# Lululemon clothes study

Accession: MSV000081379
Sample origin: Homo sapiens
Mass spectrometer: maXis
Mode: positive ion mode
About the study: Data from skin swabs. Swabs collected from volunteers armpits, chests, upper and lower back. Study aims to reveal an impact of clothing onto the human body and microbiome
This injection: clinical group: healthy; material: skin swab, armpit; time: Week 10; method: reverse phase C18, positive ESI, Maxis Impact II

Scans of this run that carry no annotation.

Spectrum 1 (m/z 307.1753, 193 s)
95.0547 7.0 | 99.0477 7.9 | 102.0804 7.0 |
113.0101 8.1 | 113.0375 7.0 | 113.0606 100.0 |
114.0644 24.2 | 115.0658 9.3 | 133.0939 6.8 |
137.0562 8.8 | 139.0544 5.4 | 161.0963 5.7 |
163.1374 9.1 | 174.0948 6.1 | 181.0414 7.0 |
184.1450 6.8 | 187.1160 5.9 | 199.1451 6.1 |
203.1160 6.1 | 205.0363 8.1 | 209.0825 5.4 |
216.1326 5.7 | 239.1191 6.1 | 245.1244 8.4 |
250.1038 5.9 | 263.1249 7.0 | 269.0991 9.3 |
269.2167 7.7 | 273.1284 10.2 | 289.0435 6.6 |
289.2195 6.8 | 291.0615 6.1 | 291.1000 6.1 |
291.1352 44.1 | 292.1375 8.1 | 299.1349 5.7

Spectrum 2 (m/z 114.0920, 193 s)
113.2155 7.3 | 114.0929 100.0 | 114.1817 5.7 |
114.2328 16.6

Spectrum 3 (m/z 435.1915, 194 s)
107.0498 16.2 | 108.0567 10.8 | 129.0585 11.9 |
133.0677 10.8 | 139.0506 32.4 | 167.0602 11.2 |
183.0630 10.8 | 183.1062 11.5 | 189.0881 11.2 |
209.0797 9.0 | 209.1575 12.6 | 225.1186 9.7 |
225.1404 9.4 | 229.1071 9.0 | 239.0977 10.8 |
248.1237 10.8 | 249.1474 9.7 | 251.1570 11.5 |
255.1588 10.1 | 263.0863 10.1 | 273.0831 9.7 |
290.0806 13.0 | 290.1518 9.7 | 300.1554 9.7 |
317.0937 14.4 | 330.1405 10.1 | 339.1128 13.0 |
341.1586 15.8 | 343.2068 16.9 | 373.2906 10.1 |
375.1861 12.2 | 391.1996 9.4 | 403.2533 9.4 |
433.1780 14.4 | 433.2260 20.5 | 435.1921 100.0

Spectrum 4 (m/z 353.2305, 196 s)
91.0476 19.8 | 99.0428 17.4 | 109.0649 13.8 |
131.9955 16.8 | 154.0544 18.6 | 157.1072 13.8 |
159.0828 22.8 | 161.0960 18.0 | 163.1118 17.4 |
167.0650 20.4 | 184.0853 21.0 | 193.0848 12.0 |
193.1374 19.8 | 205.1216 16.8 | 224.1124 22.8 |
237.1152 15.6 | 246.1290 13.8 | 249.0828 19.2 |
253.1772 14.4 | 255.1583 13.8 | 259.1726 17.4 |
260.0968 15.0 | 281.1146 14.4 | 289.1006 15.6 |
306.1777 13.2 | 316.1930 13.2 | 327.0930 13.2 |
334.0993 15.0 | 334.1639 21.0 | 334.2086 18.0 |
335.1448 13.2 | 335.2061 20.4 | 336.2029 20.4 |
351.1775 29.3 | 351.2117 21.0 | 353.2298 100.0

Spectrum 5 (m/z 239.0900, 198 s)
99.0466 17.7 | 99.0803 23.4 | 105.0327 12.5 |
106.9146 15.6 | 107.0856 13.5 | 108.1060 14.6 |
125.0580 16.7 | 125.0958 16.7 | 132.9212 3.1 |
153.0892 16.7 | 159.1026 15.1 | 188.9998 18.8 |
193.1510 4.7 | 197.0703 16.7 | 205.1212 10.4 |
214.9391 13.5 | 221.1170 13.0 | 222.1012 12.0 |
239.0896 100.0

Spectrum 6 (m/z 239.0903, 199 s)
95.0896 14.0 | 99.0805 6.8 | 129.0582 7.9 |
159.1155 10.1 | 160.1168 6.8 | 167.1087 10.8 |
181.0903 7.9 | 183.1085 10.1 | 186.0685 10.4 |
187.1022 8.3 | 196.8750 2.2 | 204.1132 6.1 |
207.0542 8.3 | 215.0037 7.9 | 217.1083 14.0 |
221.1203 7.6 | 221.1529 13.3 | 223.1683 11.9 |
226.0035 7.9 | 239.0872 100.0

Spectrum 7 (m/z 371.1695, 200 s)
93.0731 18.2 | 113.0588 16.4 | 124.0249 21.8 |
135.1159 18.8 | 141.0979 27.9 | 145.0531 23.6 |
149.1288 22.4 | 153.1242 17.0 | 161.1291 20.6 |
167.1101 17.6 | 171.0631 20.6 | 171.1048 16.4 |
171.1408 23.6 | 178.1360 16.4 | 181.0450 17.0 |
183.0494 16.4 | 183.1357 16.4 | 189.1126 19.4 |
195.0743 19.4 | 195.1438 20.6 | 204.0935 20.0 |
207.0544 21.8 | 219.1704 30.3 | 225.1155 18.2 |
256.1075 17.6 | 279.1385 17.0 | 285.1304 27.3 |
289.1924 17.6 | 297.1748 30.9 | 326.1648 22.4 |
338.2110 18.8 | 346.1606 18.8 | 369.0929 18.2 |
369.1526 17.6 | 369.2205 29.1 | 371.1661 100.0

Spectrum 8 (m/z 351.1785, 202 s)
98.9756 22.7 | 101.0588 23.6 | 113.0596 24.5 |
155.1044 27.3 | 163.0789 30.0 | 173.0746 19.1 |
176.9870 17.3 | 179.0755 56.4 | 181.0468 28.2 |
184.0721 26.4 | 191.1061 20.0 | 193.1211 18.2 |
215.1412 30.9 | 223.1418 17.3 | 232.1737 27.3 |
239.0904 23.6 | 239.1407 14.5 | 248.1267 25.5 |
251.1252 15.5 | 257.1412 22.7 | 261.0229 17.3 |
262.2018 23.6 | 266.1150 22.7 | 290.0906 20.9 |
293.1459 15.5 | 309.0352 16.4 | 315.1991 22.7 |
333.2038 30.0 | 333.2304 23.6 | 335.1935 20.9 |
335.2446 23.6 | 349.1647 18.2 | 349.1768 18.2 |
349.1915 22.7 | 349.6635 20.9 | 351.1783 100.0

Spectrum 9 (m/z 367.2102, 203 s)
113.0633 9.0 | 115.1070 9.3 | 122.0852 10.3 |
123.0487 9.0 | 133.1006 7.8 | 141.0221 8.7 |
143.0680 10.6 | 151.1124 9.7 | 158.0647 8.4 |
159.1055 8.1 | 171.1170 10.3 | 177.0372 10.0 |
183.0918 9.0 | 190.0887 8.1 | 194.0880 10.0 |
213.1273 9.7 | 214.1519 10.6 | 223.1327 9.0 |
233.1243 9.0 | 237.1177 15.3 | 251.1256 26.5 |
266.1830 10.6 | 267.1228 11.5 | 278.1775 10.6 |
291.1562 17.8 | 292.0881 10.0 | 293.1341 23.7 |
294.1236 9.3 | 309.1662 31.2 | 310.1667 9.3 |
345.0534 8.4 | 349.2020 13.1 | 350.2013 11.8 |
365.1423 19.3 | 365.1927 19.3 | 367.2100 100.0

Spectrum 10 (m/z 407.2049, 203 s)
95.0488 25.6 | 100.9586 24.8 | 101.0607 23.3 |
129.0832 22.6 | 131.0910 20.3 | 135.1139 24.8 |
157.0948 29.3 | 161.0582 19.5 | 163.0762 21.1 |
167.0676 20.3 | 171.1020 21.1 | 181.1279 26.3 |
195.1270 20.3 | 205.0889 25.6 | 210.0712 22.6 |
217.1436 72.9 | 221.1559 24.1 | 237.1582 27.1 |
238.1468 24.8 | 240.0807 21.8 | 251.1111 30.1 |
265.0956 24.8 | 267.1065 22.6 | 277.1172 21.8 |
281.0714 24.8 | 281.1649 21.1 | 287.0187 19.5 |
291.1631 29.3 | 309.1714 26.3 | 314.0614 26.3 |
326.7006 19.5 | 326.9274 33.1 | 346.1196 19.5 |
354.9035 33.1 | 405.1915 37.6 | 407.2045 100.0

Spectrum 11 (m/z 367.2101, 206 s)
99.0707 10.4 | 108.0588 9.3 | 113.0609 8.6 |
117.0877 8.6 | 126.0715 14.2 | 127.0797 10.7 |
140.0826 9.0 | 149.0924 9.0 | 153.0922 9.0 |
159.1107 9.3 | 184.0737 14.9 | 184.1045 10.4 |
185.0894 11.1 | 185.1328 8.6 | 192.1096 10.4 |
195.0938 9.7 | 196.0742 10.0 | 227.0319 8.6 |
247.1240 9.3 | 247.1960 9.7 | 249.1537 15.2 |
251.1251 16.3 | 252.1267 15.6 | 276.8873 14.2 |
293.1445 8.6 | 299.2211 9.7 | 305.2659 9.7 |
309.1841 11.1 | 331.1870 11.1 | 333.1542 9.0 |
349.2006 16.3 | 350.2046 9.3 | 351.3451 9.7 |
365.1955 27.0 | 365.2329 9.0 | 367.2090 100.0

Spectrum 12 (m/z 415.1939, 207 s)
125.0983 8.6 | 135.0815 8.6 | 143.1058 7.3 |
152.0515 7.3 | 155.1043 8.8 | 169.1228 7.1 |
175.1055 6.8 | 175.1503 7.8 | 194.1518 7.8 |
195.1075 7.6 | 197.1042 7.3 | 201.0435 6.8 |
202.1152 7.3 | 237.1981 7.3 | 240.0930 6.8 |
240.1239 8.6 | 250.1539 8.8 | 253.2470 7.1 |
257.0994 7.6 | 270.0503 7.3 | 277.2250 7.8 |
284.1278 7.3 | 323.2112 7.8 | 336.1191 7.3 |
337.1115 8.6 | 351.1916 6.8 | 361.9462 9.9 |
378.2080 6.8 | 379.2414 7.3 | 381.2310 6.8 |
393.1093 7.6 | 395.1121 7.6 | 396.2212 7.1 |
413.1898 7.6 | 413.2183 12.9 | 415.1919 100.0

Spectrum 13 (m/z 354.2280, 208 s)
104.1064 11.4 | 105.1105 12.9 | 112.0383 17.6 |
125.0628 18.6 | 125.0962 12.4 | 143.0967 17.1 |
153.1020 10.9 | 161.0938 10.9 | 170.0307 11.9 |
175.1162 10.9 | 182.0593 14.3 | 184.0728 22.9 |
193.1223 41.4 | 197.1268 10.9 | 202.1097 12.4 |
211.1331 37.1 | 212.0793 11.9 | 212.1112 10.9 |
212.1402 11.9 | 213.1126 11.4 | 231.1371 16.2 |
253.1269 11.4 | 281.0416 11.4 | 285.1361 11.4 |
290.9154 12.4 | 293.1888 13.8 | 299.1266 32.9 |
312.1412 14.3 | 319.1501 12.4 | 321.1634 11.9 |
334.2236 11.9 | 336.1779 23.8 | 337.1974 16.7 |
338.1488 16.7 | 352.2117 18.1 | 354.2307 100.0

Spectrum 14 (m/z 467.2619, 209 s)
85.0281 23.1 | 111.0435 16.0 | 123.0444 20.7 |
152.1892 15.4 | 155.0672 33.7 | 167.0678 16.0 |
194.1242 16.0 | 206.0985 15.4 | 207.1519 23.7 |
217.1093 35.5 | 233.1062 18.9 | 235.1142 16.0 |
242.9312 15.4 | 249.1421 20.1 | 250.1069 19.5 |
251.0905 16.6 | 251.1206 25.4 | 253.1300 18.9 |
261.1342 24.3 | 261.1523 17.7 | 263.1281 16.6 |
266.1410 18.3 | 299.1486 21.3 | 303.1713 16.6 |
305.1358 17.7 | 312.1236 16.6 | 355.0915 18.9 |
362.1500 19.5 | 379.1617 17.2 | 388.1487 16.6 |
411.2243 32.5 | 425.2480 16.6 | 433.2058 37.3 |
449.2546 36.1 | 465.2463 40.2 | 467.2606 100.0

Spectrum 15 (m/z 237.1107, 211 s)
83.0911 21.5 | 124.1117 22.3 | 139.0479 24.8 |
153.0900 23.1 | 168.0012 33.1 | 173.1352 21.5 |
174.0746 23.1 | 189.0419 19.0 | 195.0998 13.2 |
209.0772 11.6 | 219.1060 16.5 | 219.1444 17.4 |
220.1349 21.5 | 222.0489 23.1 | 237.1137 100.0

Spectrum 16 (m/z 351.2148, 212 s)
89.0598 11.5 | 100.0505 16.2 | 113.0633 15.2 |
122.0856 16.2 | 123.0491 16.7 | 129.0632 21.5 |
133.0896 23.0 | 147.1015 17.8 | 147.1296 15.2 |
159.0829 16.7 | 172.0599 14.1 | 173.1614 15.2 |
184.0346 16.2 | 219.1326 16.7 | 221.0885 15.2 |
226.1750 11.0 | 237.1142 19.9 | 239.0919 19.9 |
245.1904 14.1 | 246.1424 12.0 | 251.1294 15.2 |
270.1526 16.7 | 275.1607 15.2 | 276.1262 13.6 |
279.1779 14.1 | 307.2041 11.5 | 314.1930 14.7 |
315.2069 14.1 | 318.1660 11.5 | 321.1676 12.0 |
333.1148 16.7 | 333.2040 32.5 | 334.2061 15.2 |
349.1170 14.1 | 349.2049 27.2 | 351.2116 100.0

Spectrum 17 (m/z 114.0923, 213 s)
113.0589 14.1 | 114.0563 15.1 | 114.0924 100.0 |
114.1137 6.6 | 114.1308 14.6

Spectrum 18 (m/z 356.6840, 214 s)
91.0554 14.2 | 97.0103 14.2 | 99.0802 16.2 |
102.0529 15.2 | 104.1087 62.7 | 135.1188 16.7 |
145.0642 17.2 | 147.1053 20.1 | 159.1134 21.1 |
162.0077 13.2 | 165.0842 19.6 | 172.1355 15.2 |
173.0669 15.2 | 176.1114 16.2 | 179.0491 16.2 |
181.0854 15.7 | 184.0733 100.0 | 229.1314 13.7 |
235.1237 13.7 | 248.1145 13.7 | 254.0564 16.7 |
254.1833 13.2 | 254.2278 15.2 | 258.1100 13.7 |
259.1060 20.6 | 261.0715 14.7 | 261.1134 16.2 |
268.1594 19.1 | 269.1942 16.2 | 280.1579 16.2 |
299.6969 20.1 | 302.1670 19.6 | 323.0008 15.2 |
347.6819 15.7 | 349.0981 16.7 | 355.1440 22.1

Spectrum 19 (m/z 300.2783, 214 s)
97.0672 27.3 | 99.0414 34.3 | 107.0519 31.3 |
107.0860 45.5 | 113.0631 29.3 | 124.0850 41.4 |
127.0776 34.3 | 137.0633 30.3 | 139.0358 26.3 |
140.1487 26.3 | 141.0697 25.3 | 141.1312 32.3 |
142.0791 31.3 | 149.0561 53.5 | 163.1122 55.6 |
163.1580 25.3 | 164.1451 30.3 | 165.0918 29.3 |
172.0650 32.3 | 173.1089 31.3 | 182.0837 28.3 |
188.0654 33.3 | 188.1283 25.3 | 198.1209 30.3 |
217.0326 26.3 | 220.1152 27.3 | 221.1120 29.3 |
231.1162 32.3 | 234.1506 28.3 | 248.0518 31.3 |
255.1674 56.6 | 258.1708 35.4 | 258.1961 100.0 |
259.1941 41.4 | 281.2256 33.3 | 290.9735 44.5

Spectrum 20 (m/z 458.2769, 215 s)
91.0554 18.1 | 99.0708 24.6 | 101.0609 27.5 |
111.0835 21.0 | 127.1090 18.8 | 137.0610 18.1 |
161.0939 16.7 | 163.0359 18.8 | 163.0791 23.2 |
164.9332 15.9 | 165.0944 20.3 | 167.0994 20.3 |
172.0990 18.8 | 177.1250 18.1 | 183.1440 23.2 |
199.1004 19.6 | 205.0993 16.7 | 211.1294 16.7 |
229.0531 22.5 | 230.1413 35.5 | 230.1665 22.5 |
263.2093 19.6 | 267.9377 17.4 | 268.1300 18.8 |
297.1477 23.2 | 325.2057 18.1 | 378.1043 18.1 |
379.1118 17.4 | 384.2279 26.8 | 410.3267 21.0 |
416.2659 19.6 | 421.2254 21.0 | 424.2799 18.1 |
455.2823 18.1 | 455.7643 20.3 | 458.2770 100.0

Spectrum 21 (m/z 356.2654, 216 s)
85.0668 27.1 | 95.0490 32.0 | 104.1079 30.3 |
124.9995 22.9 | 127.0799 27.1 | 128.1079 24.6 |
131.1096 46.7 | 145.0426 27.9 | 147.1078 36.9 |
151.0614 23.8 | 155.0402 22.1 | 159.1059 22.1 |
168.1586 28.7 | 182.1052 32.0 | 184.0765 56.5 |
185.0923 36.1 | 199.1061 25.4 | 203.0340 27.1 |
208.1537 22.9 | 227.0292 24.6 | 242.1128 23.8 |
256.1381 40.2 | 257.1607 31.2 | 265.1449 27.9 |
267.1657 29.5 | 277.1561 33.6 | 303.1510 26.2 |
305.6700 32.0 | 311.2065 31.2 | 312.1602 24.6 |
320.1689 25.4 | 321.2067 26.2 | 329.1862 23.8 |
339.2394 41.0 | 347.6783 23.8 | 356.2664 100.0

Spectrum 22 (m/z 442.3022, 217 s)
111.0835 29.4 | 117.0985 22.4 | 123.0467 39.8 |
123.0776 23.8 | 133.0986 23.8 | 141.0933 24.5 |
143.1064 23.8 | 148.1021 19.6 | 177.0958 27.3 |
181.0478 20.3 | 191.1411 23.1 | 200.0794 20.3 |
215.0684 21.0 | 217.0706 25.9 | 234.1810 20.3 |
235.1572 22.4 | 236.1844 20.3 | 240.0626 23.1 |
241.1407 22.4 | 253.0669 23.8 | 270.0803 38.5 |
275.1340 32.9 | 290.1316 28.7 | 317.1967 21.0 |
320.0725 19.6 | 320.1326 20.3 | 331.1332 36.4 |
358.1530 24.5 | 369.1562 22.4 | 371.1737 21.0 |
391.1879 25.9 | 406.2262 23.8 | 427.2357 37.7 |
429.7489 21.0 | 440.2629 20.3 | 442.3006 100.0

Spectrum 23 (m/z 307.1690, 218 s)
85.0282 19.8 | 93.0693 15.0 | 97.0632 17.4 |
99.0966 20.4 | 107.0500 36.5 | 113.0631 16.2 |
114.1031 13.8 | 125.0651 27.0 | 131.0529 37.1 |
139.1485 16.8 | 144.0203 16.8 | 146.8735 15.6 |
162.0239 20.4 | 163.1274 25.8 | 169.0584 19.8 |
171.0893 16.8 | 173.0951 15.0 | 177.1117 15.6 |
179.0459 16.8 | 185.1247 14.4 | 187.1161 15.6 |
188.1166 16.2 | 202.0986 26.3 | 205.1192 19.8 |
213.1395 16.8 | 220.1653 13.8 | 239.1208 19.2 |
243.0928 19.8 | 244.1528 15.0 | 245.1215 17.4 |
246.0734 15.0 | 272.1888 16.8 | 273.0503 13.8 |
291.2180 15.6 | 300.1920 15.0 | 307.1658 100.0

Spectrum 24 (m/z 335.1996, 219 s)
83.0474 16.9 | 84.0924 16.4 | 95.0490 17.5 |
97.0990 19.1 | 102.0925 14.2 | 114.0584 14.2 |
116.0020 16.4 | 116.0204 18.6 | 129.0676 14.8 |
133.0664 15.8 | 145.0065 21.3 | 147.0811 13.7 |
160.1222 11.5 | 160.9978 14.2 | 162.0222 100.0 |
164.0214 16.4 | 167.0524 18.6 | 174.0980 12.6 |
189.0827 14.8 | 205.0821 13.7 | 216.1737 13.1 |
219.1470 15.8 | 249.0312 16.9 | 259.1443 13.7 |
264.2149 17.5 | 267.1297 21.3 | 283.1255 18.6 |
289.1385 20.8 | 295.1222 18.6 | 297.0858 15.3 |
318.1384 34.4 | 318.2260 19.7 | 319.1806 27.3 |
333.1207 14.2 | 333.2052 12.0 | 335.1975 57.4

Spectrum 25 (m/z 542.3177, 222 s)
121.1039 8.6 | 143.1112 16.5 | 155.0715 17.8 |
173.0858 16.2 | 173.1359 10.8 | 183.0982 12.7 |
188.0873 9.8 | 191.1146 8.6 | 199.0922 13.0 |
217.1076 19.7 | 218.1195 11.1 | 242.1686 8.9 |
261.1346 22.2 | 265.1514 11.4 | 290.1080 8.6 |
291.1375 10.5 | 305.1618 14.9 | 342.0791 9.5 |
370.1732 10.5 | 377.0789 8.6 | 383.2020 8.6 |
385.2084 8.9 | 393.2175 10.2 | 395.1645 10.8 |
406.2666 11.7 | 421.7120 8.6 | 439.0423 9.8 |
441.2231 9.5 | 459.1165 10.8 | 479.0900 9.5 |
490.2786 8.9 | 497.0972 10.5 | 525.2805 14.0 |
526.2941 9.2 | 539.3147 8.6 | 542.3178 100.0

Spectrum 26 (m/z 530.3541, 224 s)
103.0752 5.4 | 104.0860 6.7 | 129.0855 4.6 |
130.0862 5.7 | 133.0841 4.1 | 147.1011 9.7 |
148.1066 4.6 | 161.1214 4.4 | 162.0200 4.0 |
173.1177 10.4 | 174.1003 4.6 | 175.0950 3.9 |
184.0584 5.1 | 185.1027 4.3 | 191.1292 4.6 |
194.1074 6.3 | 195.0658 4.0 | 195.0908 4.8 |
203.1016 5.0 | 207.0715 4.8 | 209.1555 5.0 |
217.1432 6.8 | 247.1675 4.1 | 261.1546 5.6 |
278.1841 4.0 | 291.1257 4.4 | 295.1935 4.3 |
303.1398 4.3 | 401.2437 3.9 | 434.1768 4.8 |
441.2723 4.0 | 481.3101 3.9 | 507.4862 4.6 |
513.3301 4.3 | 514.3360 7.3 | 530.3535 100.0

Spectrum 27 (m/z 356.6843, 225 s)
85.0280 13.1 | 97.1042 8.3 | 99.0857 10.3 |
104.1086 9.2 | 109.1045 11.1 | 116.0183 13.6 |
119.0849 13.1 | 121.0664 8.9 | 125.0538 11.7 |
130.8540 8.1 | 139.0613 11.1 | 139.1506 10.6 |
144.0137 10.3 | 145.0615 8.1 | 149.0558 9.7 |
162.0217 46.1 | 167.1459 8.1 | 179.0518 18.6 |
184.0737 100.0 | 185.0728 8.6 | 189.1280 8.3 |
191.1500 8.3 | 193.0268 11.7 | 219.1389 8.1 |
237.1920 9.7 | 248.1234 10.3 | 258.1108 27.0 |
259.1105 8.3 | 264.0753 8.6 | 268.1576 8.3 |
275.1830 9.2 | 287.1460 8.3 | 323.2686 10.3 |
341.1934 8.6 | 351.2486 13.9 | 355.1337 11.7

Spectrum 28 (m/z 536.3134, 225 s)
116.9109 23.9 | 145.0255 26.5 | 161.0986 26.5 |
163.0737 23.1 | 172.0751 23.1 | 175.1345 25.6 |
183.0547 23.1 | 184.0773 24.8 | 207.1059 29.1 |
211.0942 24.8 | 215.1848 25.6 | 218.1072 27.3 |
225.1541 23.1 | 250.0658 25.6 | 262.1049 23.1 |
277.1389 23.9 | 295.1149 23.1 | 300.1757 36.8 |
309.1434 28.2 | 313.1339 26.5 | 322.1238 23.9 |
335.0940 34.2 | 337.1073 35.9 | 371.1653 26.5 |
397.3597 23.9 | 401.1678 23.9 | 402.0858 25.6 |
434.4590 23.9 | 494.2594 24.8 | 505.1695 23.9 |
518.2922 23.9 | 519.2901 24.8 | 519.3309 36.8 |
523.7652 23.9 | 533.2484 43.6 | 536.3083 100.0

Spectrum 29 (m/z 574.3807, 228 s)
103.0750 5.7 | 299.1104 100.0 | 300.1136 10.0 |
574.3801 25.7

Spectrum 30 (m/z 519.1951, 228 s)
91.0571 7.3 | 95.0935 6.8 | 104.0494 7.8 |
109.0629 6.8 | 139.0778 6.3 | 149.1019 8.3 |
163.1093 6.5 | 173.0849 12.6 | 178.0827 10.1 |
179.1073 6.8 | 181.1305 6.5 | 184.1259 8.6 |
196.1380 7.1 | 197.1126 7.8 | 203.0931 7.3 |
203.1555 12.8 | 217.1201 7.6 | 221.1085 6.3 |
235.1292 10.1 | 255.1457 7.1 | 258.0582 6.8 |
263.1989 6.8 | 265.1540 6.5 | 277.1587 6.8 |
287.1705 7.1 | 299.1039 7.8 | 300.1257 8.1 |
301.1148 10.1 | 313.1233 8.3 | 325.2049 7.6 |
331.1974 7.3 | 357.2145 7.1 | 423.2786 6.5 |
497.5933 9.1 | 504.3104 7.1 | 519.1933 100.0

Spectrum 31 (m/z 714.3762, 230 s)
104.1084 69.7 | 111.0812 31.9 | 117.0962 30.2 |
167.0646 30.2 | 173.1542 21.9 | 179.0515 22.7 |
179.0728 23.5 | 183.0629 21.9 | 184.0726 100.0 |
185.0784 59.7 | 191.0702 25.2 | 201.1227 24.4 |
231.1310 21.9 | 233.1761 21.9 | 256.0915 23.5 |
264.1110 21.9 | 267.0025 22.7 | 336.1923 26.9 |
347.1357 24.4 | 349.1669 26.0 | 351.1545 23.5 |
353.9739 29.4 | 389.1968 25.2 | 394.1945 22.7 |
401.1681 24.4 | 408.1586 27.7 | 429.1953 22.7 |
455.1983 25.2 | 493.2409 26.0 | 503.3497 23.5 |
517.1777 26.0 | 548.2041 26.0 | 686.1378 27.7 |
711.3804 29.4 | 712.3574 26.0 | 714.3797 94.1

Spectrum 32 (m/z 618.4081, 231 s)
82.0756 6.5 | 89.0605 5.5 | 103.0363 7.2 |
103.0760 26.6 | 117.0920 6.7 | 129.0900 7.2 |
131.0683 6.0 | 133.0880 15.5 | 151.1003 7.2 |
159.1156 8.1 | 165.0941 6.9 | 181.0851 6.0 |
189.0167 5.8 | 209.1141 5.8 | 231.0674 7.2 |
236.1504 7.9 | 237.1706 6.9 | 261.1618 5.8 |
269.9425 6.2 | 293.2534 7.6 | 305.1996 6.0 |
306.0874 5.8 | 320.1861 6.2 | 335.1889 6.9 |
350.1998 6.2 | 357.2072 6.7 | 393.2412 7.6 |
428.0326 6.9 | 429.1705 6.5 | 464.1517 5.8 |
518.3242 7.4 | 569.2995 6.0 | 601.3937 5.8 |
610.1609 6.7 | 610.8054 9.2 | 618.4057 100.0

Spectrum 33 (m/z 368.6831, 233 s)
86.0965 42.6 | 91.0609 59.2 | 99.0409 51.8 |
104.1095 100.0 | 109.0671 50.0 | 111.0812 55.5 |
123.1083 55.5 | 144.0104 59.2 | 157.0973 64.8 |
162.0251 76.0 | 163.1144 57.4 | 171.1046 51.8 |
175.1477 64.8 | 177.0345 44.5 | 177.1273 53.7 |
177.1671 51.8 | 179.0461 61.1 | 183.0681 48.2 |
184.0728 68.5 | 184.1529 48.2 | 185.0820 94.4 |
195.1110 64.8 | 211.1463 55.5 | 218.1425 64.8 |
232.1674 48.2 | 240.1009 48.2 | 241.1990 42.6 |
249.0716 46.3 | 258.1101 100.0 | 282.1140 48.2 |
285.2165 50.0 | 291.1584 51.8 | 307.0636 55.5 |
322.2704 61.1 | 349.1825 50.0 | 362.1054 57.4

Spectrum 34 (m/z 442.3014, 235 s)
103.0760 33.0 | 104.0792 10.9 | 113.0609 3.8 |
117.0920 3.8 | 125.0985 3.9 | 143.0944 4.2 |
147.0994 12.4 | 148.1061 6.8 | 151.1126 4.1 |
154.1239 3.3 | 181.0906 3.3 | 183.1007 5.6 |
191.1282 3.8 | 192.1230 3.4 | 203.0593 3.2 |
206.1128 3.6 | 208.1133 3.2 | 209.1430 3.1 |
219.1410 3.3 | 227.1249 3.2 | 233.1428 3.9 |
235.1528 3.8 | 240.1025 3.5 | 249.1853 4.1 |
279.1865 4.1 | 281.1785 3.4 | 290.2331 4.0 |
303.1436 3.3 | 333.1432 3.4 | 349.1945 4.1 |
363.1812 3.4 | 385.2418 5.4 | 409.2015 3.5 |
423.2341 3.4 | 425.2112 3.5 | 442.3031 100.0

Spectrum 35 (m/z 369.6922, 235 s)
101.0588 16.7 | 104.1051 31.6 | 105.1085 13.2 |
107.0509 15.4 | 109.1025 13.2 | 121.1016 14.5 |
131.0852 15.8 | 143.0705 18.9 | 155.0911 15.4 |
157.1103 13.6 | 161.0963 15.4 | 169.1023 16.7 |
171.1160 14.9 | 179.0489 19.7 | 183.1208 14.5 |
184.0736 29.8 | 185.1352 25.4 | 187.0997 14.5 |
197.1328 56.6 | 206.1471 17.1 | 213.1642 65.3 |
225.1611 19.7 | 232.1950 14.5 | 249.1473 14.5 |
250.0157 14.5 | 253.1943 100.0 | 254.1973 50.0 |
271.2050 38.2 | 272.2103 23.2 | 273.2124 16.7 |
295.0994 13.6 | 318.1938 24.1 | 351.1599 57.9 |
351.2150 13.6 | 352.1689 15.4 | 367.7017 18.9

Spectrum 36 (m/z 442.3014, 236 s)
85.0649 2.7 | 89.0606 4.9 | 99.0826 2.5 |
101.0248 2.6 | 103.0760 16.9 | 104.0841 2.7 |
116.0685 2.9 | 121.0555 2.2 | 125.0606 2.2 |
129.0494 3.1 | 131.1072 2.3 | 133.1008 2.5 |
147.1019 11.6 | 151.1129 2.5 | 167.1046 3.1 |
173.1349 2.6 | 175.1505 2.3 | 191.1329 3.9 |
197.1203 3.3 | 211.1407 2.9 | 228.1585 2.3 |
235.1540 2.7 | 247.1615 2.7 | 248.1299 2.2 |
249.1788 2.3 | 251.0590 3.0 | 252.0571 2.4 |
254.1026 2.4 | 267.1933 2.8 | 297.1875 2.6 |
327.1547 2.3 | 341.2160 5.3 | 385.2530 3.3 |
386.2639 2.3 | 390.2389 2.3 | 442.3011 100.0

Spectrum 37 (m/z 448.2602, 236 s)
93.0654 13.0 | 99.0469 13.9 | 118.0875 13.9 |
123.0820 13.0 | 125.0985 12.1 | 125.1141 14.3 |
137.0912 11.7 | 161.0584 12.1 | 163.1502 15.2 |
166.0988 16.0 | 167.0704 16.0 | 175.0794 13.0 |
177.0480 10.8 | 179.1049 16.9 | 184.0775 11.7 |
195.0994 12.6 | 203.1422 12.6 | 227.1219 11.7 |
229.1674 12.1 | 233.0850 24.7 | 255.1969 11.3 |
267.1621 13.9 | 275.1635 13.9 | 285.1853 14.3 |
294.1717 12.6 | 295.1973 16.0 | 309.1158 11.7 |
309.2103 12.6 | 317.1751 11.3 | 363.1976 19.5 |
371.2464 13.4 | 411.2344 16.9 | 430.2813 12.1 |
431.0707 15.2 | 433.2504 11.3 | 448.2611 100.0

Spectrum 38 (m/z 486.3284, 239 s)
100.0463 4.8 | 103.0755 31.1 | 111.0834 5.1 |
125.0984 4.4 | 129.0929 4.1 | 143.1063 3.8 |
147.1045 20.7 | 147.1583 3.8 | 148.1068 3.9 |
153.0946 4.4 | 161.1367 4.2 | 165.0970 4.8 |
167.0704 3.6 | 177.1328 5.1 | 191.1309 4.1 |
209.1024 3.8 | 213.0345 4.7 | 213.9686 4.1 |
233.1535 4.1 | 245.1462 3.9 | 259.2243 5.0 |
297.1859 3.8 | 304.1604 3.6 | 306.0876 3.9 |
307.1407 4.2 | 309.1597 4.5 | 313.1237 4.4 |
345.1721 3.9 | 345.2462 5.3 | 385.2079 4.4 |
413.2358 4.8 | 427.1722 3.9 | 443.1511 4.8 |
466.1534 5.8 | 483.2849 4.2 | 486.3278 100.0

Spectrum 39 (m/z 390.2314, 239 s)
99.0410 31.7 | 111.0813 40.2 | 117.0898 41.5 |
123.0819 36.6 | 130.0967 32.9 | 135.0966 32.9 |
135.1154 45.1 | 137.0609 47.6 | 137.1308 40.2 |
163.1069 37.8 | 172.1249 40.2 | 201.1680 31.7 |
217.1431 35.4 | 227.9841 34.1 | 233.1917 65.9 |
251.1998 89.1 | 252.2030 36.6 | 255.1046 31.7 |
268.9946 31.7 | 269.1645 36.6 | 269.2121 100.0 |
271.2038 37.8 | 278.2309 32.9 | 285.1899 31.7 |
289.1383 36.6 | 293.2229 42.7 | 305.1093 41.5 |
315.1921 35.4 | 338.1013 32.9 | 338.2404 34.1 |
344.2108 31.7 | 352.1256 47.6 | 352.2527 42.7 |
360.1379 41.5 | 371.1450 47.6 | 373.2135 67.1

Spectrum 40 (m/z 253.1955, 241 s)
94.0632 15.1 | 95.0877 7.3 | 106.0826 18.8 |
125.1007 12.0 | 133.1053 10.9 | 135.0793 12.5 |
147.1148 11.5 | 153.0847 4.2 | 159.1181 9.4 |
173.0956 10.4 | 181.1227 9.9 | 183.1129 7.3 |
189.1291 13.0 | 197.1313 20.3 | 224.1391 32.3 |
234.1564 13.0 | 235.0959 11.5 | 235.1662 14.6 |
253.1948 100.0
